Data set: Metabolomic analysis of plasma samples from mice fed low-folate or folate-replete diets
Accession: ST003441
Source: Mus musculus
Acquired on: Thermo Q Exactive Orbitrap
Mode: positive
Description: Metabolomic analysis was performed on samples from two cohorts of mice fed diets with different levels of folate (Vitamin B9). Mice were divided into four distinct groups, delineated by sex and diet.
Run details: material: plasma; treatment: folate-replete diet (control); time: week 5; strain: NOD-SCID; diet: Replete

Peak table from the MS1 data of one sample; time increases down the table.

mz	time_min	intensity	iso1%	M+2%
380.173	4.64	1.2e5	-	-
210.134	4.64	1.1e5	-	-
86.071	4.64	1.1e5	-	-
130.045	4.64	1.1e5	-	-
292.066	4.64	9.8e4	-	-
172.061	4.64	9.5e4	-	-
218.133	4.64	8.7e4	-	-
130.032	4.64	6.2e4	-	-
166.072	4.66	6.7e5	-	-
176.085	4.66	5.2e5	-	-
115.063	4.66	3.2e5	-	-
176.029	4.66	2.4e5	-	-
74.060	4.66	2.1e5	-	-
242.100	4.66	2.0e5	-	-
254.069	4.66	1.2e5	-	-
296.149	4.66	1.1e5	-	-
152.082	4.66	8.2e4	-	-
127.087	4.66	7.8e4	-	-
244.119	4.66	6.9e4	-	-
248.164	4.66	6.6e4	-	-
236.030	4.66	6.1e4	-	-
325.154	4.68	4.6e5	-	-
327.264	4.68	1.9e5	-	-
116.079	4.68	1.7e5	-	-
176.032	4.68	1.6e5	-	-
233.163	4.68	1.4e5	-	-
184.097	4.68	1.1e5	-	-
86.951	4.68	9.5e4	-	-
420.332	4.68	9.0e4	-	-
199.077	4.68	8.3e4	-	-
90.066	4.68	8.2e4	-	-
239.149	4.68	7.5e4	-	-
212.033	4.68	7.4e4	-	-
220.124	4.68	5.9e4	-	-
212.106	4.70	3.1e5	-	-
114.070	4.70	1.7e5	-	-
136.048	4.70	1.5e5	-	-
238.119	4.70	1.5e5	-	-
227.125	4.70	1.2e5	-	-
124.039	4.70	1.2e5	-	-
283.165	4.70	7.4e4	-	-
328.172	4.72	4.3e5	-	-
118.082	4.72	2.9e5	-	-
195.088	4.72	6.5e4	-	-
215.139	4.74	2.7e5	-	-
339.141	4.74	1.9e5	-	-
89.090	4.74	1.0e5	-	-
114.098	4.74	9.0e4	-	-
148.087	4.74	7.6e4	-	-
342.160	4.76	2.1e5	-	-
135.107	4.76	1.6e5	-	-
271.166	4.76	9.2e4	-	-
139.087	4.76	8.4e4	-	-
153.091	4.76	6.1e4	-	-
142.123	4.76	6.0e4	-	-
202.107	4.78	2.0e5	-	-
193.083	4.78	1.3e5	-	-
804.068	4.78	1.2e5	-	-
119.086	4.78	1.0e5	-	-
186.160	4.78	9.1e4	-	-
220.182	4.78	7.3e4	-	-
152.071	4.78	6.5e4	-	-
179.064	4.78	6.5e4	-	-
116.071	4.80	4.7e5	-	-
212.109	4.80	1.6e5	-	-
134.027	4.80	1.1e5	-	-
88.039	4.80	8.5e4	-	-
140.071	4.80	6.8e4	-	-
212.087	4.82	3.5e5	-	-
212.078	4.82	9.5e4	-	-
165.102	4.82	8.9e4	-	-
229.199	4.82	8.6e4	-	-
84.620	4.82	8.2e4	-	-
116.034	4.84	1.5e5	-	-
227.086	4.84	1.2e5	-	-
225.123	4.84	8.0e4	-	-
248.064	4.84	7.9e4	-	-
171.063	4.86	1.5e5	-	-
92.676	4.86	1.0e5	-	-
184.058	4.86	1.0e5	-	-
141.091	4.86	6.3e4	-	-
261.121	4.86	6.1e4	-	-
149.081	4.88	4.1e5	-	-
212.105	4.88	3.8e5	-	-
166.107	4.88	1.9e5	-	-
84.396	4.88	1.8e5	-	-
240.171	4.88	1.8e5	-	-
163.079	4.88	1.8e5	-	-
166.093	4.88	1.7e5	-	-
212.082	4.88	1.6e5	-	-
143.082	4.88	1.3e5	-	-
277.199	4.88	1.1e5	-	-
172.170	4.88	8.4e4	-	-
92.119	4.88	7.0e4	-	-
359.265	4.90	1.6e5	-	-
163.042	4.90	1.4e5	-	-
773.587	4.90	1.1e5	-	-
156.102	4.90	1.1e5	-	-
705.581	4.90	1.0e5	-	-
100.039	4.90	8.3e4	-	-
828.548	4.90	7.1e4	-	-
152.047	4.92	3.9e5	-	-
241.155	4.92	3.5e5	-	-
829.753	4.92	3.4e5	-	-
166.079	4.92	2.1e5	-	-
830.744	4.92	1.7e5	-	-
87.510	4.92	1.2e5	-	-
92.602	4.92	1.1e5	-	-
278.196	4.92	8.5e4	-	-
100.112	4.92	7.2e4	-	-
212.104	4.94	4.4e5	-	-
166.093	4.94	3.2e5	-	-
144.081	4.94	2.0e5	-	-
298.114	4.94	1.6e5	-	-
166.142	4.94	1.5e5	-	-
120.115	4.94	1.5e5	-	-
815.633	4.94	9.5e4	-	-
109.076	4.94	8.3e4	-	-
731.605	4.94	7.1e4	-	-
256.264	4.94	6.8e4	-	-
146.118	4.96	5.8e5	-	-
120.076	4.96	3.3e5	-	-
144.138	4.96	2.3e5	-	-
84.508	4.96	1.8e5	-	-
77.038	4.96	1.6e5	-	-
129.099	4.96	1.5e5	-	-
138.066	4.96	1.4e5	-	-
190.098	4.96	1.3e5	-	-
228.123	4.96	1.0e5	-	-
89.618	4.96	7.8e4	-	-
244.133	4.96	6.5e4	-	-
158.090	4.98	4.1e5	-	-
181.053	4.98	3.5e5	-	-
886.116	4.98	3.4e5	52	-
113.060	4.98	2.7e5	-	-
167.084	4.98	2.0e5	-	-
129.066	4.98	1.7e5	-	-
176.121	4.98	1.7e5	-	-
251.047	4.98	1.5e5	-	-
113.035	4.98	1.5e5	-	-
180.102	4.98	1.5e5	-	-
87.511	4.98	1.3e5	-	-
421.200	4.98	1.2e5	-	-
338.144	4.98	1.1e5	-	-
933.960	4.98	1.1e5	-	-
558.324	4.98	1.1e5	-	-
434.038	4.98	9.6e4	-	-
246.134	4.98	9.1e4	-	-
125.096	4.98	7.5e4	-	-
548.297	5.00	2.4e5	-	-
119.073	5.00	1.9e5	-	-
121.078	5.00	1.8e5	-	-
837.614	5.00	1.4e5	50	-
404.218	5.00	1.2e5	-	-
422.184	5.00	1.0e5	-	-
90.055	5.00	9.9e4	-	-
137.096	5.00	9.8e4	-	-
176.052	5.00	9.5e4	-	-
159.113	5.00	7.8e4	-	-
176.177	5.00	6.9e4	-	-
210.050	5.02	3.8e5	-	-
190.086	5.02	3.6e5	-	-
207.113	5.02	1.9e5	-	-
84.508	5.02	1.9e5	-	-
178.118	5.02	1.4e5	-	-
152.107	5.02	1.3e5	-	-
151.087	5.02	1.1e5	-	-
244.064	5.02	1.0e5	-	-
171.117	5.02	8.8e4	-	-
744.553	5.02	8.6e4	-	-
167.034	5.02	8.5e4	-	-
127.098	5.02	8.4e4	-	-
336.147	5.02	7.9e4	-	-
212.085	5.04	4.8e5	-	-
120.085	5.04	4.3e5	-	-
166.080	5.04	4.1e5	-	-
140.079	5.04	3.4e5	-	-
213.094	5.04	3.3e5	-	-
884.110	5.04	2.7e5	-	-
212.014	5.04	2.3e5	-	-
166.030	5.04	2.0e5	-	-
168.090	5.04	1.9e5	-	-
107.049	5.04	1.9e5	-	-
220.077	5.04	1.9e5	-	-
93.070	5.04	1.8e5	-	-
84.396	5.04	1.8e5	-	-
199.117	5.04	1.5e5	-	-
168.150	5.04	1.4e5	-	-
92.602	5.04	1.3e5	-	-
147.984	5.04	1.1e5	-	-
215.103	5.04	1.0e5	-	-
92.785	5.04	7.4e4	-	-
846.751	5.04	6.6e4	-	-
188.092	5.04	6.4e4	-	-
212.081	5.06	1.9e5	-	-
92.083	5.06	1.8e5	-	-
91.054	5.06	1.8e5	-	-
114.073	5.06	1.6e5	-	-
217.140	5.06	1.4e5	-	-
150.063	5.06	1.3e5	-	-
86.951	5.06	1.2e5	-	-
252.049	5.06	1.1e5	-	-
251.000	5.06	1.0e5	-	-
179.064	5.06	7.0e4	-	-
768.552	5.06	6.6e4	-	-
120.085	5.08	3.0e5	-	-
128.082	5.08	2.0e5	-	-
125.082	5.08	1.8e5	-	-
169.084	5.08	1.7e5	-	-
804.403	5.08	1.6e5	73	-
394.189	5.08	1.2e5	-	-
136.087	5.08	1.1e5	-	-
140.082	5.08	1.1e5	-	-
401.247	5.08	8.9e4	-	-
84.620	5.08	8.8e4	-	-
176.175	5.08	6.0e4	-	-
886.451	5.10	5.1e5	-	-
886.785	5.10	3.8e5	-	-
195.123	5.10	1.5e5	-	-
151.112	5.10	1.0e5	-	-
278.196	5.10	9.8e4	-	-
102.063	5.10	9.0e4	-	-
87.175	5.10	8.8e4	-	-
138.055	5.10	7.7e4	-	-
169.097	5.10	7.4e4	-	-
227.139	5.10	6.5e4	-	-
145.986	5.12	2.5e5	-	-
92.676	5.12	1.4e5	-	-
884.443	5.14	1.4e5	-	-
328.139	5.14	1.3e5	-	-
219.174	5.14	1.3e5	-	-
286.140	5.14	1.1e5	-	-
121.087	5.14	7.7e4	-	-
129.143	5.14	7.6e4	-	-
192.102	5.14	6.2e4	-	-
146.081	5.16	9.4e4	-	-
331.002	5.16	9.3e4	-	-
92.120	5.16	8.6e4	-	-
151.061	5.16	7.5e4	-	-
239.149	5.16	7.3e4	-	-
252.997	5.16	6.6e4	-	-
140.071	5.16	6.4e4	-	-
788.669	5.16	6.1e4	-	-
194.085	5.18	4.8e5	-	-
87.510	5.18	1.1e5	-	-
211.169	5.18	1.1e5	-	-
798.734	5.18	9.9e4	-	-
92.822	5.18	9.2e4	-	-
280.121	5.18	8.7e4	-	-
336.180	5.18	7.2e4	-	-
167.101	5.18	5.9e4	-	-
92.008	5.20	5.6e5	-	-
621.313	5.20	5.3e5	-	-
621.063	5.20	3.6e5	-	-
212.177	5.20	2.0e5	-	-
206.140	5.20	1.0e5	-	-
182.085	5.20	8.3e4	-	-
92.859	5.20	7.1e4	-	-
262.144	5.20	6.9e4	-	-
151.123	5.20	6.0e4	-	-
836.411	5.22	4.2e5	-	-
141.066	5.22	2.8e5	-	-
212.110	5.22	1.8e5	-	-
798.400	5.22	1.5e5	-	-
823.075	5.22	1.0e5	-	-
139.098	5.22	8.7e4	-	-
92.119	5.22	7.8e4	-	-
98.060	5.22	7.6e4	-	-
156.066	5.22	7.6e4	-	-
92.639	5.24	1.9e5	-	-
212.011	5.24	1.4e5	-	-
830.085	5.24	1.2e5	108	-
244.118	5.24	8.2e4	-	-
801.618	5.24	7.2e4	-	-
96.064	5.24	7.2e4	-	-
887.563	5.24	7.2e4	-	-
421.200	5.24	6.9e4	-	-
934.460	5.24	6.3e4	-	-
840.732	5.26	3.8e5	27	-
189.073	5.26	2.3e5	-	-
804.069	5.26	1.7e5	-	-
212.128	5.26	1.1e5	-	-
212.074	5.26	7.2e4	-	-
119.090	5.26	7.2e4	-	-
283.165	5.26	6.9e4	-	-
842.735	5.28	4.4e5	26	-
212.087	5.28	4.3e5	-	-
841.400	5.28	2.0e5	-	-
843.403	5.28	2.0e5	-	-
574.317	5.28	1.3e5	-	-
193.088	5.28	1.2e5	-	-
92.785	5.28	9.6e4	-	-
168.102	5.28	7.8e4	-	-
125.060	5.28	6.7e4	-	-
250.080	5.28	6.2e4	-	-
621.814	5.30	2.7e5	-	-
861.427	5.30	2.3e5	-	-
92.083	5.30	2.2e5	-	-
92.007	5.30	2.0e5	-	-
144.066	5.30	1.9e5	-	-
312.128	5.30	1.6e5	-	-
861.760	5.30	1.3e5	83	-
933.458	5.30	1.2e5	-	-
847.725	5.30	1.1e5	110	-
313.091	5.30	9.7e4	-	-
235.135	5.30	8.4e4	-	-
119.086	5.30	7.8e4	-	-
314.179	5.30	6.9e4	-	-
270.316	5.30	6.3e4	-	-
116.016	5.30	6.2e4	-	-
621.564	5.32	3.8e5	-	-
114.055	5.32	2.9e5	-	-
228.098	5.32	2.9e5	-	-
314.088	5.32	2.0e5	-	-
598.299	5.32	1.8e5	-	-
210.114	5.32	1.4e5	-	-
396.916	5.32	1.1e5	-	-
305.186	5.32	1.0e5	-	-
92.823	5.32	9.8e4	-	-
123.040	5.32	8.1e4	-	-
139.087	5.32	8.1e4	-	-
92.713	5.32	8.1e4	-	-
212.116	5.32	7.3e4	-	-
167.107	5.32	7.0e4	-	-
154.123	5.32	6.9e4	-	-
382.877	5.32	6.7e4	-	-
840.399	5.34	2.0e5	-	-
132.066	5.34	1.5e5	-	-
165.102	5.34	7.5e4	-	-
843.069	5.36	4.1e5	-	-
841.067	5.36	2.4e5	-	-
861.093	5.36	1.8e5	57	-
455.188	5.36	1.6e5	-	-
128.954	5.36	1.6e5	-	-
213.196	5.36	1.0e5	-	-
304.899	5.36	9.4e4	-	-
175.123	5.36	9.0e4	-	-
850.397	5.36	8.3e4	-	-
92.120	5.36	7.9e4	-	-
822.742	5.36	7.4e4	-	-
848.728	5.36	7.4e4	-	-
127.050	5.36	7.1e4	-	-
166.117	5.36	6.7e4	-	-
144.928	5.36	6.1e4	-	-
452.322	5.36	6.1e4	-	-
91.971	5.38	4.3e5	-	-
842.401	5.38	4.0e5	-	-
294.154	5.38	2.2e5	-	-
92.602	5.38	1.4e5	-	-
850.061	5.38	1.3e5	-	-
226.107	5.38	8.2e4	-	-
153.066	5.38	6.5e4	-	-
183.102	5.38	6.4e4	-	-
243.149	5.38	6.4e4	-	-
177.055	5.38	6.2e4	-	-
237.123	5.40	1.5e5	-	-
148.097	5.40	1.5e5	-	-
848.395	5.40	1.3e5	-	-
391.960	5.40	8.4e4	-	-
439.185	5.42	1.2e5	-	-
255.134	5.42	8.2e4	-	-
152.082	5.42	8.1e4	-	-
121.028	5.42	7.1e4	-	-
119.090	5.42	6.8e4	-	-
573.314	5.44	2.5e5	-	-
261.121	5.44	1.3e5	-	-
213.160	5.44	8.4e4	-	-
244.112	5.44	7.8e4	-	-
153.132	5.46	8.1e4	-	-
405.199	5.52	1.9e5	27	-
324.845	5.52	1.7e5	-	-
73.076	5.52	7.8e4	-	-
135.097	5.54	1.7e5	-	-
182.027	5.54	1.6e5	-	-
188.129	5.54	7.4e4	-	-
169.097	5.54	6.4e4	-	-
430.302	5.56	1.2e5	-	-
121.072	5.58	4.9e5	-	-
102.066	5.60	7.0e5	-	-
262.165	5.60	4.9e5	18	-
221.035	5.60	1.3e5	-	-
84.396	5.60	8.9e4	-	-
371.217	5.60	8.1e4	-	-
136.108	5.60	7.7e4	-	-
416.028	5.60	7.3e4	-	-
92.601	5.60	6.7e4	-	-
167.101	5.60	6.1e4	-	-
322.847	5.62	1.9e5	-	-
81.045	5.62	7.3e4	-	-
522.379	5.62	6.6e4	-	-
131.163	5.62	6.1e4	-	-
209.092	5.64	5.7e5	-	-
132.098	5.64	3.0e5	-	-
215.035	5.64	1.3e5	-	-
146.118	5.64	7.7e4	-	-
92.676	5.64	7.1e4	-	-
87.511	5.64	6.7e4	-	-
514.312	5.66	5.1e5	32	-
136.022	5.66	2.2e5	-	-
326.844	5.66	9.7e4	-	-
